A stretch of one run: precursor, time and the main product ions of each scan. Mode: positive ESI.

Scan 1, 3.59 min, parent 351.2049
+++ (> 25 %): [333.1922 / 351.2060]
++ (5–25 %): [334.2008]
+ (≤ 5 %): [81.0435 / 95.0626 / 105.0462 / 130.9797 / 145.0458 / 242.1631 / 349.1671]

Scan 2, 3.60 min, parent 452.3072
+++ (> 25 %): [110.0463 / 156.0558 / 406.2986 / 452.3068]
++ (5–25 %): [294.1696 / 407.3014]
+ (≤ 5 %): [112.0632 / 139.0906 / 408.3122 / 450.2927]

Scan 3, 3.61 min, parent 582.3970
+++ (> 25 %): [408.2791 / 582.3936]
++ (5–25 %): [72.0506 / 126.0316 / 175.1027 / 184.1525 / 212.1474 / 224.0912 / 255.1310 / 272.1572]

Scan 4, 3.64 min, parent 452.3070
+++ (> 25 %): [110.0465 / 156.0563 / 404.2823 / 406.3001 / 450.2906 / 452.3048]
++ (5–25 %): [139.0896 / 157.0578 / 405.2856 / 449.2740]

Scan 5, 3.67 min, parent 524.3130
+++ (> 25 %): [421.2462 / 422.2502 / 480.3194]
++ (5–25 %): [127.0089 / 185.0789 / 263.1091 / 403.2378 / 419.2278 / 478.3069 / 481.3255]

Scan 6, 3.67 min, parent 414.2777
+++ (> 25 %): [182.1354 / 380.2705 / 381.2741]
++ (5–25 %): [396.2664 / 412.3009 / 414.2809]
+ (≤ 5 %): [293.1960 / 369.1889 / 382.2798 / 385.1814]

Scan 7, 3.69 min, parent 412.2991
+++ (> 25 %): [182.1352 / 380.2703 / 396.2655]
++ (5–25 %): [222.1336 / 242.1602 / 277.0844 / 336.2469 / 381.2732 / 410.2707 / 412.2951]

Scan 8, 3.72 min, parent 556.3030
+++ (> 25 %): [154.1132 / 512.3109 / 513.3127 / 554.3362 / 556.3080]
++ (5–25 %): [198.1042 / 201.0756 / 371.2603 / 494.2997 / 510.3387]

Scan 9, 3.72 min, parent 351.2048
+++ (> 25 %): [351.2036]
++ (5–25 %): [95.0359 / 152.0431 / 172.0683 / 185.0792 / 187.1069 / 306.2337 / 315.2377 / 349.1890 / 349.2457]

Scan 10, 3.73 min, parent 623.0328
+++ (> 25 %): [477.9855 / 540.0040 / 558.0145 / 623.0322]
++ (5–25 %): [331.9450 / 393.9641 / 413.9706 / 415.9652 / 455.9821 / 475.9870]

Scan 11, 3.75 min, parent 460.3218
+++ (> 25 %): [128.0844 / 174.0932 / 457.2681]
++ (5–25 %): [136.0393 / 139.0885 / 152.0349 / 198.1691 / 244.1787 / 293.1983 / 458.2659]

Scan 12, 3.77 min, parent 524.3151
+++ (> 25 %): [127.0087 / 145.0213 / 182.0742 / 185.0800 / 419.2322 / 421.2455 / 478.3072 / 479.3203 / 480.3207]
++ (5–25 %): [481.3247]

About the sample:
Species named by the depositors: Several mushrooms species
MS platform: impact HD
This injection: setting: wild collected, mushroom festival, rural; extract: methanol; material: mushroom fruiting body tissue
Data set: Mount Pisgah Mushrooms 2019 Samples
Accession: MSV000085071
